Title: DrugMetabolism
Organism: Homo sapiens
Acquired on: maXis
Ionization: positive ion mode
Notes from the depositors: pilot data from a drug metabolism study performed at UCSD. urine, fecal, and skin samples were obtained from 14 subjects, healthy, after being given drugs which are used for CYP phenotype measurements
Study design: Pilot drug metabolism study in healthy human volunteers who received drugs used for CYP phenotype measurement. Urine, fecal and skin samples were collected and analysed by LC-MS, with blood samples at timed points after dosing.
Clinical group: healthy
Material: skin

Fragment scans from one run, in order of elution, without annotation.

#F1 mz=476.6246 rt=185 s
80.0462 13
87.0359 16
89.0535 72
102.0613 22
124.0753 49
131.0882 10
133.0815 100
134.0881 10
144.0745 24
146.0909 31
155.0958 31
164.0995 17
168.1005 38
177.1101 42
185.1173 7
187.1086 7
190.1148 8
199.1233 24
205.0773 8
210.1257 11
217.1173 8
221.1308 38
249.1506 10
265.1422 7
267.1534 15
279.1183 7
283.1656 22
294.8278 8
295.1862 10
325.1438 7
363.0700 7
370.1122 8
392.1635 12
423.1880 8
457.2807 9
461.2374 8

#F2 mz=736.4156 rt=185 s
89.0533 5
102.0643 4
133.0825 20
155.0935 8
166.0842 5
170.0935 4
177.1105 13
183.1095 4
193.0880 4
199.1240 5
211.1358 4
221.1355 7
243.1508 5
325.2049 4
331.1939 4
343.1970 4
379.1413 4
391.2102 13
393.2243 4
395.2354 4
416.9327 5
419.2400 5
453.2239 4
485.2219 4
524.1830 4
528.8391 4
548.9431 4
579.2144 4
581.6081 4
634.0322 4
725.4108 6
730.0458 4
733.3851 4
733.9308 8
734.4421 7
736.4111 100

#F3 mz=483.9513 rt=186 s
80.0478 17
89.0544 51
102.0611 27
124.0780 15
129.0888 9
133.0825 100
144.0737 24
155.1013 15
163.0691 13
167.0984 14
177.1099 42
183.0678 10
188.1004 26
201.1597 11
221.1377 12
239.1467 9
241.1552 12
250.1149 9
259.1641 14
261.1103 14
277.1443 9
283.1710 11
309.1886 9
327.1349 10
331.1661 9
391.1898 8
415.2415 8
441.1530 16
456.2137 9
465.2472 9
466.2769 9
481.2387 75
481.2722 40
481.9376 9
482.2276 17
482.2746 20

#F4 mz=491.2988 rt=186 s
80.0469 20
87.0310 9
89.0539 52
102.0632 47
124.0758 35
133.0816 100
134.0861 12
144.0775 6
146.0914 16
153.0906 6
155.0976 26
164.1040 10
166.0878 7
167.0773 6
168.1082 9
177.1091 48
178.1147 8
183.1007 7
188.0991 14
199.1205 13
210.1108 11
221.1350 19
233.0687 15
235.1308 7
250.1546 6
251.0906 13
263.1206 10
265.1670 7
267.1550 10
279.1257 7
279.1510 23
283.1709 7
319.1462 8
357.6612 7
473.2436 7
489.2455 8

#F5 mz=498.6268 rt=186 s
89.0540 47
102.0637 45
133.0806 100
144.0721 34
145.0975 13
146.0917 23
155.0959 49
166.0889 43
177.1091 31
178.1134 18
188.1020 24
199.1223 33
210.1116 16
221.1333 37
232.1249 29
245.1375 14
257.8124 39
265.1595 14
293.1436 14
298.1414 22
309.1553 13
316.0713 14
319.1494 13
321.2013 14
364.2092 18
393.2157 20
425.2483 16
429.2754 13
437.2530 14
481.0534 13
491.2867 12
495.2589 25
495.3044 18
496.2608 17
496.5994 60
496.9437 36

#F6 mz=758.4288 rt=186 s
89.0541 11
133.0852 19
143.0697 6
155.0929 8
177.1114 11
205.0762 5
221.1163 9
221.1421 6
222.1363 8
265.1408 5
265.1587 6
287.1795 9
327.1228 5
337.1028 30
338.1040 10
375.1685 5
391.1762 6
393.2283 5
399.1900 5
405.2253 6
407.1985 7
412.7242 5
431.2320 5
433.2186 8
451.1126 5
505.1534 6
514.9125 6
546.2216 6
548.7740 7
548.8798 5
571.6374 6
705.5578 5
755.4167 8
755.9518 15
756.4464 15
758.4290 100

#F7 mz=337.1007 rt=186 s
93.0671 1
121.0941 1
125.0170 1
135.0713 1
149.0926 1
151.0716 1
153.0900 2
155.1049 1
157.1175 1
169.0394 1
170.0631 1
174.1240 1
179.0028 2
179.1390 1
181.0852 2
186.0868 1
188.1034 1
192.0700 1
211.0949 1
224.1164 1
229.1120 1
247.0757 2
248.1218 1
250.0941 1
251.0949 1
275.1382 1
295.1581 1
299.2031 1
301.1731 1
313.1371 1
321.2052 1
322.1771 1
335.1472 5
335.1813 14
335.2317 3
337.1040 100

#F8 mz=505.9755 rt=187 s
80.0474 12
87.0367 7
89.0535 52
102.0618 28
117.0867 5
124.0762 39
131.0656 12
133.0818 100
134.0836 7
144.0764 5
146.0930 12
155.0969 33
166.0854 14
168.1004 11
177.1076 54
188.1006 11
199.1206 14
219.1157 6
221.1366 25
233.1263 6
237.1467 5
243.1509 11
253.1038 5
265.1546 4
293.1697 6
309.1618 4
309.1905 4
337.1616 4
338.1087 5
421.9497 4
465.2469 4
489.2529 4
503.2636 13
503.6011 6
504.2884 5

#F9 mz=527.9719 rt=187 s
87.0369 12
89.0542 38
102.0625 33
107.0659 8
124.0747 27
133.0821 100
139.0717 10
144.0727 38
146.0911 18
155.0969 18
166.0841 49
168.1014 16
175.0943 14
177.1111 77
178.1159 10
185.1131 9
188.1027 38
210.1150 43
221.1388 11
232.1258 29
235.1108 9
254.1401 11
265.1451 18
267.1482 8
279.8291 8
481.2562 9
495.3013 11
525.1886 9
525.2669 23
525.2954 24
525.9545 80
526.2933 39

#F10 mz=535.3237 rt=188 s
80.0490 10
87.0374 10
89.0535 70
90.0586 5
102.0616 24
107.0661 5
111.0684 5
124.0763 32
131.0662 6
133.0824 100
134.0843 7
144.0726 9
146.0913 17
155.0954 41
164.1020 5
166.0852 16
168.1032 12
175.0943 6
177.1101 89
178.1115 6
188.1023 12
190.1174 5
199.1215 19
210.1213 7
219.1175 5
221.1357 21
232.1305 4
243.1514 9
254.1446 6
265.1433 6
265.1637 6
276.1507 7
357.2409 7
533.2302 6
533.2720 12
533.3013 13

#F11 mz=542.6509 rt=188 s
80.0492 13
89.0535 58
102.0626 13
109.0273 8
124.0760 19
131.0659 7
133.0831 100
143.1047 7
144.0718 34
155.0956 15
166.0862 42
177.1085 47
179.1226 7
188.0979 34
199.1250 10
210.1123 42
221.1350 22
232.1260 25
233.1292 7
254.1365 10
261.1848 8
265.1645 8
268.0681 8
309.1849 9
319.1487 8
329.1341 7
331.1560 8
333.1624 8
335.1444 7
337.1046 41
487.3087 7
520.9858 8
526.2778 8
540.2766 8
540.6215 42
540.9631 38

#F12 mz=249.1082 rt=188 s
84.0798 2
95.0428 2
104.9956 2
107.0813 3
111.0420 2
111.0728 2
115.0117 2
123.0782 2
133.1000 3
150.0621 3
172.0720 3
173.0744 3
203.0307 3
205.0859 1
213.0805 2
213.1844 2
214.0932 4
227.1133 3
231.1391 2
232.0802 3
249.1073 100
